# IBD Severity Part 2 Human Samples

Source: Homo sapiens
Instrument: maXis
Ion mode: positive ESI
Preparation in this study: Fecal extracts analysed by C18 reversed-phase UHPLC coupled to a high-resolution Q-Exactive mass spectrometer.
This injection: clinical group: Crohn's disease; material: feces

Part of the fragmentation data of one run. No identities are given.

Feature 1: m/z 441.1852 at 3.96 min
{115.075, 100},{69.069, 51},{116.077, 19},{111.117, 18},{97.065, 11},{124.076, 10},{73.065, 10},{127.112, 7},{164.105, 7},{183.072, 6},{129.128, 6},{315.182, 5},{180.103, 5},{321.664, 5},{428.312, 5},{302.903, 5}.

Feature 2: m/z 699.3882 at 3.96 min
{699.379, 100},{696.365, 16},{696.871, 10},{644.006, 8},{133.086, 8},{697.372, 7},{349.185, 4},{180.099, 3},{305.161, 3},{696.308, 3},{387.160, 3},{563.277, 3},{697.224, 3},{177.110, 3},{463.168, 3},{347.170, 3},{89.057, 3},{485.140, 2},{669.192, 2},{419.228, 2},{131.068, 2},{261.132, 2}.

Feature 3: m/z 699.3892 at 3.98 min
{133.086, 100},{89.059, 90},{696.372, 90},{177.112, 75},{644.017, 73},{697.361, 62},{696.878, 55},{401.209, 41},{114.061, 37},{697.797, 30},{697.284, 28},{690.879, 27},{455.217, 27},{596.186, 25}.

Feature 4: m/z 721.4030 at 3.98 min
{718.385, 100},{719.378, 67},{718.883, 56},{89.060, 46},{133.086, 45},{303.166, 36},{305.156, 24},{622.027, 20},{211.129, 19},{86.096, 18},{219.100, 18},{429.258, 18},{180.098, 18},{718.291, 18},{481.263, 17},{718.228, 17},{369.978, 17}.

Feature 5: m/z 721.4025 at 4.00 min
{718.381, 100},{719.387, 80},{133.085, 65},{87.043, 41},{718.875, 37},{719.886, 27},{156.069, 25},{719.222, 23},{239.151, 23},{613.345, 22},{89.060, 21},{292.173, 19},{229.156, 18},{331.176, 17},{217.108, 17},{305.160, 17},{700.868, 16},{303.165, 16},{419.230, 16},{472.209, 15}.

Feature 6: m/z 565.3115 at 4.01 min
{180.103, 100},{303.168, 26},{124.076, 10},{304.172, 10},{563.271, 10},{563.349, 9},{355.074, 7},{166.085, 7},{110.073, 6},{313.155, 6},{70.065, 6},{263.135, 6},{150.075, 5},{140.070, 5},{317.011, 5},{261.126, 5},{480.085, 5},{181.106, 5},{440.209, 4},{251.109, 4},{318.172, 4},{301.171, 4}.

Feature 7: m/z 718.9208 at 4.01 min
{133.086, 100},{177.112, 75},{180.102, 65},{303.168, 52},{360.209, 42},{420.229, 36},{283.178, 34},{419.200, 34},{269.139, 33},{657.229, 33},{561.902, 31},{217.092, 30},{219.121, 29},{407.301, 29}.

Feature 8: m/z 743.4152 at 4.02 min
{740.395, 100},{740.903, 79},{133.087, 59},{741.396, 35},{437.241, 32},{287.141, 28},{303.170, 27},{622.034, 23},{177.111, 22},{644.041, 22},{732.913, 22},{428.175, 21},{463.268, 21},{283.187, 19}.

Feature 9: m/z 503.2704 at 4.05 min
{180.100, 100},{303.170, 99},{501.249, 75},{133.083, 55},{126.090, 48},{342.913, 44},{501.588, 44},{471.149, 42},{380.166, 41},{149.095, 39},{175.151, 39},{382.185, 39},{413.245, 39},{414.059, 39},{228.097, 39},{343.163, 39},{411.211, 39},{362.153, 38},{293.120, 37}.

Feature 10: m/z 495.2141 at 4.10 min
{254.116, 100},{284.128, 56},{224.075, 13},{255.118, 13},{327.048, 13},{227.107, 13},{493.146, 9},{283.087, 9},{228.965, 9},{226.088, 9},{198.969, 9},{465.196, 7},{185.050, 7},{285.134, 6},{375.190, 6},{224.105, 6},{183.074, 6},{185.088, 5},{228.108, 5},{255.985, 5},{323.117, 5},{110.977, 5}.

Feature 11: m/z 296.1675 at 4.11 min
{124.075, 100},{285.162, 56},{125.079, 51},{286.161, 24},{110.059, 24},{180.102, 22},{270.136, 21},{164.073, 21},{271.141, 18},{136.073, 14},{253.086, 13},{163.055, 13},{111.064, 13},{284.149, 12},{211.123, 11},{250.942, 11},{232.928, 11},{134.933, 10},{225.135, 10},{229.104, 10}.

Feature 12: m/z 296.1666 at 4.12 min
{124.075, 100},{125.083, 73},{110.060, 37},{285.161, 33},{96.080, 19},{270.137, 12},{164.072, 11},{225.140, 10},{283.145, 10},{180.102, 10},{126.091, 9},{211.122, 8},{271.150, 8},{269.140, 8},{282.134, 7},{136.074, 7},{179.095, 6},{193.108, 6},{138.090, 6},{81.057, 6},{226.138, 6},{83.083, 5}.

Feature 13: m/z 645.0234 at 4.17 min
{645.016, 100},{303.167, 80},{180.099, 31},{643.265, 31},{545.753, 30},{157.082, 29},{547.257, 28},{586.038, 28},{642.344, 28},{463.181, 27},{639.776, 27},{567.758, 26},{591.325, 26}.

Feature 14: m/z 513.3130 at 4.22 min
{385.054, 100},{396.326, 77},{198.964, 76},{180.102, 66},{371.075, 58},{242.953, 51},{327.081, 50},{386.068, 27},{328.085, 22},{303.168, 18},{123.040, 17},{137.133, 17},{397.325, 17},{224.945, 17},{372.080, 17},{353.064, 16},{354.066, 16},{290.104, 15},{166.083, 15},{301.099, 15},{140.068, 15},{301.155, 15}.

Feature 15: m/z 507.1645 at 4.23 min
{210.960, 100},{192.947, 94},{301.093, 87},{228.969, 83},{339.078, 78},{507.158, 78},{283.083, 70},{265.106, 66},{319.106, 62},{217.073, 57},{321.067, 50},{425.182, 46},{154.964, 41},{297.067, 40},{199.066, 37},{221.107, 29},{357.088, 29},{181.054, 28},{110.974, 27},{383.069, 26},{315.078, 24},{302.097, 22}.

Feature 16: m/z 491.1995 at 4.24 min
{265.105, 100},{266.108, 22},{165.090, 21},{345.062, 17},{414.336, 12},{183.100, 10},{237.111, 9},{393.224, 8},{281.100, 7},{396.325, 7},{202.962, 7},{220.973, 6},{415.339, 5},{251.125, 5},{263.090, 4},{166.092, 3},{363.074, 2},{394.235, 2},{346.065, 2},{397.328, 2},{455.171, 2},{347.057, 2}.

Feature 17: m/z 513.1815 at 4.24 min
{198.964, 100},{385.053, 97},{327.085, 95},{242.955, 74},{371.073, 68},{180.101, 33},{353.062, 23},{386.052, 21},{396.326, 21},{328.086, 18},{303.080, 17},{372.080, 15},{325.069, 14},{224.946, 13},{367.046, 13},{125.094, 11},{140.068, 11},{289.104, 11},{383.058, 10},{232.959, 9},{359.120, 9},{309.072, 8}.

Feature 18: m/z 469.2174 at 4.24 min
{125.095, 100},{97.101, 34},{345.144, 32},{143.106, 32},{111.116, 19},{69.070, 16},{346.148, 10},{83.084, 10},{126.100, 9},{124.078, 6},{144.108, 6},{180.104, 6},{305.065, 6},{84.087, 5},{107.084, 4},{299.138, 4},{112.120, 4},{108.089, 4},{285.117, 4},{166.088, 3},{316.020, 3},{235.089, 3}.

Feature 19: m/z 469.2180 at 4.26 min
{345.144, 100},{125.096, 68},{97.101, 51},{69.070, 38},{143.107, 36},{346.148, 21},{111.115, 14},{83.085, 12},{126.099, 12},{180.103, 9},{299.138, 6},{305.071, 5},{306.067, 5},{323.080, 5},{166.049, 5},{119.085, 4},{272.207, 4},{273.122, 4},{70.073, 4},{221.123, 4},{327.133, 4},{123.041, 4}.

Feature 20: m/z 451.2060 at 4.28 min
{430.332, 100},{431.335, 47},{432.338, 14},{110.070, 12},{128.069, 11},{69.071, 8},{156.078, 8},{163.110, 8},{100.076, 7},{239.138, 5},{112.994, 5},{407.319, 5},{273.227, 5},{256.219, 4},{224.134, 4},{217.088, 4},{338.203, 4}.

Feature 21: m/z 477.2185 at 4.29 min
{220.972, 100},{202.962, 58},{331.082, 20},{251.126, 17},{151.111, 11},{69.070, 10},{349.100, 10},{180.103, 9},{233.114, 9},{252.133, 8},{166.085, 7},{222.977, 7},{277.160, 7},{267.126, 7},{321.988, 7},{161.137, 6},{251.234, 6},{273.156, 6},{239.101, 6},{232.927, 5},{475.348, 5},{221.045, 5}.

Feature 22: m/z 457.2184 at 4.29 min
{69.070, 100},{111.117, 56},{129.128, 13},{180.979, 11},{249.135, 10},{99.007, 6},{124.076, 5},{135.098, 5},{193.109, 5},{131.084, 5},{166.082, 4},{136.921, 4},{165.073, 4},{282.188, 4},{55.054, 4},{198.989, 4},{454.320, 4}.

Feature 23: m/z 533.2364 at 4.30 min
{493.176, 100},{511.188, 66},{301.094, 54},{339.079, 41},{283.086, 31},{228.970, 30},{220.095, 24},{319.106, 23},{429.216, 21},{192.948, 19},{494.180, 19},{210.958, 18},{321.069, 18},{383.069, 18},{221.103, 17},{411.205, 15},{512.188, 14},{365.055, 13},{382.131, 12},{357.093, 12},{401.077, 12},{327.188, 10}.

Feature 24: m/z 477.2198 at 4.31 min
{220.972, 100},{202.962, 75},{251.126, 59},{331.083, 22},{151.110, 12},{221.975, 11},{233.116, 10},{169.120, 9},{252.127, 7},{222.968, 6},{203.964, 5},{313.073, 5},{441.191, 5},{333.084, 4},{69.069, 4},{123.004, 4},{249.111, 4},{267.116, 4},{332.083, 3},{259.139, 3},{234.118, 2},{180.100, 2}.

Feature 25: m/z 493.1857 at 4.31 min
{301.095, 100},{210.959, 94},{192.948, 89},{228.969, 83},{339.077, 72},{493.179, 60},{321.069, 54},{283.085, 53},{221.106, 40},{319.109, 40},{110.975, 34},{203.094, 34},{383.068, 33},{185.084, 28},{201.079, 28},{219.092, 28},{246.983, 27},{327.185, 26},{257.106, 26},{265.107, 25},{183.069, 25},{365.057, 23}.

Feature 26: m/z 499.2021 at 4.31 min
{371.075, 100},{198.964, 73},{327.085, 71},{242.956, 41},{372.079, 27},{497.176, 11},{328.087, 8},{353.063, 7},{111.117, 7},{224.947, 7},{178.993, 6},{329.084, 5},{289.102, 5},{191.102, 4},{309.073, 4},{373.067, 4},{200.965, 4},{285.134, 3},{260.963, 3},{244.954, 3},{243.959, 3},{180.099, 3}.

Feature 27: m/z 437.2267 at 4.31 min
{208.077, 100},{218.117, 80},{205.110, 60},{187.097, 53},{127.063, 38},{91.056, 34},{188.138, 30},{395.215, 29},{343.163, 29},{160.116, 27},{107.050, 25},{374.276, 23},{69.070, 23},{166.084, 20},{180.103, 19},{318.655, 19},{344.170, 19},{84.080, 19},{156.074, 18},{292.101, 18}.

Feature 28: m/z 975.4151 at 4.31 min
{499.195, 100},{500.197, 27},{497.183, 21},{971.386, 13},{973.382, 11},{972.376, 6},{501.192, 6},{969.391, 5},{498.184, 5},{970.394, 4},{511.157, 4},{511.188, 3},{459.202, 3},{493.182, 2},{396.244, 2},{509.155, 2},{955.408, 2},{220.977, 2},{699.155, 2},{956.410, 2},{477.214, 1},{512.169, 1}.

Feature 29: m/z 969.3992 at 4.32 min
{499.195, 100},{497.178, 42},{967.364, 30},{500.201, 13},{511.159, 11},{477.215, 10},{513.175, 9},{841.270, 6},{395.240, 5},{498.174, 4},{493.203, 4},{501.199, 3},{202.967, 3},{745.273, 3},{965.324, 2},{493.167, 2},{198.065, 2},{497.125, 2},{429.231, 2},{497.002, 2},{512.154, 2},{350.095, 2}.

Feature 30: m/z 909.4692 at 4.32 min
{111.116, 100},{309.101, 41},{419.208, 32},{455.230, 16},{127.111, 15},{69.070, 14},{499.203, 14},{437.215, 14},{129.128, 13},{327.109, 10},{420.207, 9},{511.188, 8},{310.104, 7},{112.121, 6},{325.095, 5},{456.238, 5},{291.086, 4},{311.107, 4},{457.218, 4},{500.198, 4},{438.222, 4},{435.209, 3}.

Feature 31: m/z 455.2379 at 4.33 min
{69.070, 100},{109.101, 53},{127.111, 38},{111.116, 38},{70.074, 8},{129.127, 7},{166.085, 6},{110.105, 5},{180.103, 5},{128.114, 4},{81.070, 4},{110.072, 4},{180.982, 4},{83.085, 4},{101.026, 3},{124.075, 3},{71.051, 3},{67.054, 3},{452.309, 2},{198.990, 2},{393.127, 2},{99.006, 2}.

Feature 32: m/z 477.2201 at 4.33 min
{249.109, 100},{220.972, 98},{202.963, 62},{251.127, 34},{331.083, 26},{127.111, 15},{250.114, 14},{109.103, 13},{221.115, 9},{252.129, 8},{233.113, 8},{329.062, 8},{167.104, 8},{123.005, 6},{222.969, 6},{265.105, 5},{69.069, 5},{223.126, 5},{441.188, 4},{221.977, 4},{151.108, 4},{333.082, 3}.

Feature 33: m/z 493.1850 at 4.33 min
{210.959, 100},{228.969, 85},{301.096, 85},{299.080, 80},{192.947, 77},{219.090, 69},{339.077, 58},{201.079, 56},{283.086, 53},{110.975, 43},{319.105, 43},{183.069, 40},{221.104, 36},{321.068, 36},{327.086, 36},{493.178, 35},{281.071, 34},{491.162, 31},{203.094, 25},{383.069, 24},{411.204, 24},{371.076, 23}.

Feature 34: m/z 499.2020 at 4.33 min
{371.074, 100},{497.179, 98},{198.965, 95},{327.085, 94},{242.955, 55},{372.077, 16},{369.059, 16},{328.089, 9},{224.942, 8},{353.059, 7},{373.073, 7},{370.066, 7},{191.099, 6},{109.100, 6},{189.085, 5},{111.117, 5},{200.963, 4},{199.968, 3},{329.083, 3},{129.122, 3},{243.959, 3},{127.110, 3}.

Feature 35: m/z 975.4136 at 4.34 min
{497.181, 100},{499.197, 84},{973.380, 43},{498.186, 35},{500.201, 24},{971.379, 18},{501.190, 14},{972.385, 13},{511.162, 5},{969.388, 5},{553.010, 4},{493.173, 3},{491.162, 3}.

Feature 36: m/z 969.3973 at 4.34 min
{497.180, 100},{967.368, 61},{499.193, 54},{498.184, 15},{965.350, 9},{966.356, 8},{515.283, 6},{511.149, 5},{500.204, 4},{303.169, 4},{840.265, 3},{493.182, 3},{459.209, 3},{491.164, 2},{965.285, 2},{345.140, 2},{512.177, 2},{513.172, 2},{967.195, 2},{475.206, 2},{395.237, 2}.

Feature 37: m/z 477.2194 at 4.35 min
{249.110, 100},{220.972, 68},{202.961, 51},{251.125, 27},{127.111, 19},{250.114, 15},{109.101, 14},{221.113, 12},{167.104, 11},{329.067, 10},{331.083, 9},{69.069, 6},{267.119, 5},{332.084, 5},{265.105, 4},{180.099, 4},{151.108, 4},{203.964, 3},{313.077, 3},{138.999, 3},{233.114, 3},{330.072, 3}.

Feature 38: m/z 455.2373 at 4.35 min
{127.111, 100},{109.101, 65},{69.070, 52},{128.115, 9},{111.115, 9},{156.077, 7},{452.311, 6},{110.104, 6},{180.103, 5},{180.980, 5},{110.068, 5},{406.317, 4},{83.087, 4},{70.074, 4},{299.134, 4},{84.081, 3},{127.039, 3},{67.055, 3},{204.062, 3},{343.170, 3},{453.321, 3},{117.072, 3}.

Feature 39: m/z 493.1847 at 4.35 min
{299.080, 100},{219.091, 89},{201.079, 81},{210.958, 70},{283.086, 68},{301.095, 68},{228.969, 56},{183.069, 53},{192.949, 50},{317.090, 40},{491.162, 39},{281.072, 38},{273.100, 38},{339.079, 37},{319.108, 36},{319.055, 35},{198.964, 30},{493.178, 29},{255.090, 27},{221.105, 25},{321.067, 24},{237.080, 24}.

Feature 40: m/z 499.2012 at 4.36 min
{497.180, 100},{198.965, 67},{371.072, 64},{327.085, 53},{242.953, 40},{369.061, 24},{325.070, 13},{224.946, 7},{328.085, 7},{373.075, 6},{69.069, 4},{127.110, 4},{180.103, 4},{111.116, 4},{309.081, 4},{326.071, 4},{219.087, 3},{370.071, 3},{199.965, 3},{200.960, 3},{109.101, 3},{353.061, 3}.

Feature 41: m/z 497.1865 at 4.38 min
{198.964, 100},{325.068, 79},{371.074, 53},{369.058, 52},{242.955, 41},{327.082, 35},{127.111, 15},{109.100, 12},{370.061, 9},{224.943, 9},{326.072, 7},{372.084, 7},{255.085, 6},{199.967, 6},{351.043, 5},{228.972, 5},{287.082, 5},{191.100, 5},{353.062, 5},{243.955, 5},{265.102, 4},{207.095, 4}.

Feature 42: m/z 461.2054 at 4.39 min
{224.084, 100},{206.073, 34},{432.175, 28},{226.080, 26},{225.085, 21},{433.178, 10},{208.069, 9},{207.075, 8},{195.080, 7},{167.085, 7},{222.109, 7},{434.171, 7},{84.079, 6},{180.098, 5},{204.064, 4},{168.101, 3},{279.097, 3},{252.146, 3},{396.851, 3},{221.092, 3},{152.056, 3},{334.131, 3}.

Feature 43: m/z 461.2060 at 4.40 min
{224.084, 100},{206.073, 73},{226.080, 48},{432.171, 42},{225.087, 16},{180.102, 13},{433.169, 12},{222.097, 10},{250.118, 10},{208.075, 8},{195.078, 7},{252.138, 6},{342.152, 6},{273.218, 6},{434.168, 6},{318.156, 5}.

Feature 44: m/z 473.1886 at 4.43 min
{249.109, 100},{380.333, 52},{109.102, 32},{238.124, 28},{398.345, 20},{250.113, 16},{202.960, 15},{167.101, 12},{127.109, 11},{220.976, 9},{329.064, 9},{91.054, 8},{161.137, 8},{265.097, 7},{251.124, 6},{221.114, 6},{175.145, 6},{351.146, 6},{133.102, 5},{382.219, 5},{207.134, 5},{255.174, 5}.

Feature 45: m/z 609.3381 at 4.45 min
{180.102, 100},{303.171, 70},{304.172, 11},{484.252, 9},{181.106, 9},{124.074, 7},{164.069, 5},{485.249, 5},{182.082, 5},{317.151, 4},{166.087, 3},{120.082, 2},{435.483, 2},{125.078, 2},{213.115, 2},{301.174, 2},{179.092, 2},{554.249, 2},{284.996, 2},{213.983, 2},{346.166, 2},{465.242, 2}.

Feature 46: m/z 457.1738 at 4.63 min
{238.122, 100},{268.133, 62},{211.111, 38},{239.126, 21},{182.096, 18},{167.085, 14},{210.091, 12},{269.136, 11},{91.053, 9},{117.069, 9},{181.100, 7},{103.053, 7},{212.115, 7},{222.101, 6},{183.081, 4},{250.125, 4},{220.115, 4},{195.117, 4},{240.130, 4},{160.072, 3},{208.109, 3},{193.098, 3}.

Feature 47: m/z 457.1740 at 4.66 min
{238.122, 100},{268.133, 50},{211.111, 28},{182.097, 23},{239.125, 19},{210.091, 18},{167.085, 13},{117.069, 12},{91.054, 11},{103.053, 9},{181.101, 9},{222.103, 9},{269.137, 7},{220.112, 5},{250.124, 5},{212.114, 4},{183.099, 4},{195.115, 4},{193.100, 4},{160.073, 3},{190.042, 3},{132.044, 2}.

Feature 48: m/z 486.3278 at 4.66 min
{486.321, 100},{468.309, 35},{450.301, 20},{469.314, 13},{451.302, 7},{447.249, 5},{432.293, 4},{470.319, 4},{124.076, 3},{433.284, 3},{80.947, 2},{202.121, 2},{109.100, 2},{281.228, 2},{429.232, 2},{186.088, 2},{179.104, 2},{383.060, 2},{350.247, 2},{465.249, 2},{200.106, 2},{321.894, 1}.

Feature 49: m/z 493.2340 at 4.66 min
{252.139, 100},{282.147, 50},{447.240, 23},{465.254, 21},{253.141, 17},{211.112, 11},{429.228, 10},{283.155, 9},{483.261, 8},{448.248, 7},{196.111, 7},{430.331, 7},{147.115, 5},{411.214, 5},{357.286, 5},{393.209, 5},{431.257, 4},{491.327, 4},{197.116, 4},{195.116, 4},{254.145, 4},{355.262, 4}.

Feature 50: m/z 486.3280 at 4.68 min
{486.321, 100},{468.312, 46},{450.299, 39},{107.088, 12},{472.343, 11},{469.314, 10},{343.164, 7},{308.207, 6},{121.062, 6},{432.293, 6},{345.140, 6},{361.161, 6},{451.302, 6},{124.073, 5},{200.110, 5},{133.110, 5},{465.258, 4}.

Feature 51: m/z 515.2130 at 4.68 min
{142.938, 100},{395.255, 13},{513.286, 7},{451.227, 7},{299.144, 6},{144.933, 5},{436.251, 5},{368.047, 5},{396.254, 5},{399.227, 5},{431.128, 5},{344.169, 5},{342.095, 4},{455.437, 4},{297.116, 4},{224.080, 4}.

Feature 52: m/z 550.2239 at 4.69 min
{447.241, 100},{527.199, 81},{429.229, 30},{509.190, 29},{545.212, 29},{528.202, 29},{448.243, 23},{411.224, 21},{510.195, 14},{529.203, 13},{511.187, 11},{395.228, 10},{546.213, 9},{413.247, 8},{412.231, 8},{430.238, 6},{548.301, 6},{531.214, 6},{414.232, 5},{493.188, 5},{238.117, 5},{465.249, 5}.

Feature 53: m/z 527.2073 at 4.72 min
{156.077, 100},{512.348, 72},{110.072, 39},{494.342, 35},{513.349, 11},{466.343, 11},{495.336, 9},{180.103, 9},{396.149, 8},{220.097, 7},{524.375, 7},{239.178, 6},{206.078, 6},{242.107, 6},{138.064, 6},{525.380, 6},{376.196, 5},{317.179, 5},{509.194, 5},{423.415, 5},{356.974, 5},{188.915, 5}.

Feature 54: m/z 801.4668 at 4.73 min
{303.170, 100},{511.291, 77},{512.294, 29},{499.292, 22},{180.102, 18},{387.216, 17},{304.172, 16},{209.126, 13},{374.207, 13},{148.112, 11},{291.170, 11},{500.295, 9},{676.367, 9},{677.372, 5},{292.175, 4},{388.219, 4},{513.287, 4},{192.100, 3},{181.102, 3},{386.205, 3},{166.089, 3},{305.176, 2}.

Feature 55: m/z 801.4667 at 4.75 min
{511.292, 100},{303.171, 100},{512.296, 34},{499.292, 27},{387.216, 26},{180.102, 24},{374.209, 21},{209.129, 16},{304.174, 16},{676.366, 13},{291.170, 10},{500.292, 10},{677.373, 6},{148.114, 6},{513.300, 5},{388.223, 4},{165.141, 4},{375.210, 4},{192.104, 3},{181.104, 3},{166.086, 3},{501.296, 3}.

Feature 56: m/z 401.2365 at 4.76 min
{180.102, 100},{166.086, 58},{387.216, 38},{276.147, 29},{303.171, 27},{398.340, 25},{374.208, 19},{254.151, 18},{148.112, 18},{399.345, 13},{124.076, 12},{388.219, 11},{181.107, 10},{291.172, 7},{121.088, 6},{167.088, 6},{304.174, 5},{232.152, 5},{209.127, 5},{82.063, 4},{329.183, 4},{200.131, 3}.

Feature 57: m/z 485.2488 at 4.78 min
{485.242, 100},{246.149, 12},{457.213, 10},{188.141, 9},{224.072, 9},{187.100, 6},{233.142, 5},{411.205, 5},{281.129, 4},{123.044, 4},{458.220, 3},{218.125, 3},{412.208, 3},{219.124, 3},{234.149, 3},{204.098, 2},{179.075, 2},{206.057, 2},{439.218, 2},{82.064, 2},{158.096, 2},{160.110, 2}.

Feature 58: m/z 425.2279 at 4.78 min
{238.123, 100},{182.095, 31},{210.092, 24},{425.224, 14},{117.069, 14},{239.122, 10},{180.099, 9},{211.094, 8},{183.102, 7},{81.070, 6},{132.045, 5},{229.072, 5},{239.089, 4},{139.093, 4},{162.091, 3},{303.163, 3},{214.040, 3},{181.099, 3}.

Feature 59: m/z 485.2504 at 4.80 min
{485.244, 100},{219.089, 13},{219.126, 11},{411.207, 9},{457.209, 8},{224.070, 7},{246.150, 5},{249.138, 5},{204.101, 5},{187.098, 5},{412.208, 5},{265.131, 5},{233.145, 5},{275.156, 4},{218.116, 4},{192.082, 4},{281.129, 4},{458.216, 4},{206.061, 3},{165.069, 3},{250.108, 3},{175.073, 3}.

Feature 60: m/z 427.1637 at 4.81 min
{238.123, 100},{182.096, 38},{239.127, 36},{117.069, 24},{210.091, 17},{195.115, 13},{132.045, 12},{180.099, 12},{273.217, 11},{183.099, 10},{104.048, 9},{91.055, 8},{145.099, 8},{161.096, 7},{203.151, 7},{167.085, 7},{375.095, 7},{160.120, 7},{205.109, 7},{254.167, 6}.

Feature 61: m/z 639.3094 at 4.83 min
{437.340, 100},{455.350, 59},{419.328, 38},{438.351, 29},{205.156, 22},{129.056, 21},{456.353, 15},{187.148, 15},{431.185, 14},{436.322, 13},{249.184, 12},{303.169, 12},{474.366, 12},{199.145, 11},{473.370, 11},{133.101, 11},{288.143, 11},{180.099, 10},{85.026, 10},{231.176, 10},{301.151, 10},{379.295, 10}.

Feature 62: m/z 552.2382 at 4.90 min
{413.236, 100},{511.205, 83},{529.212, 67},{493.192, 56},{431.247, 56},{395.226, 51},{530.221, 24},{449.257, 23},{512.208, 21},{414.238, 20},{396.229, 17},{547.223, 13},{494.197, 13},{432.251, 12},{513.205, 10},{357.277, 9},{495.189, 8},{358.280, 7},{450.260, 7},{215.178, 6},{411.222, 6},{415.245, 6}.

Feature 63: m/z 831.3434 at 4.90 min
{377.092, 100},{475.058, 65},{457.046, 55},{751.371, 51},{733.369, 44},{395.101, 39},{359.080, 35},{752.377, 28},{517.221, 19},{734.372, 18},{378.092, 16},{357.277, 16},{476.057, 15},{458.050, 11},{753.382, 9},{396.107, 9},{439.037, 6},{343.113, 5},{735.363, 5},{477.061, 5},{379.102, 5},{142.938, 5}.
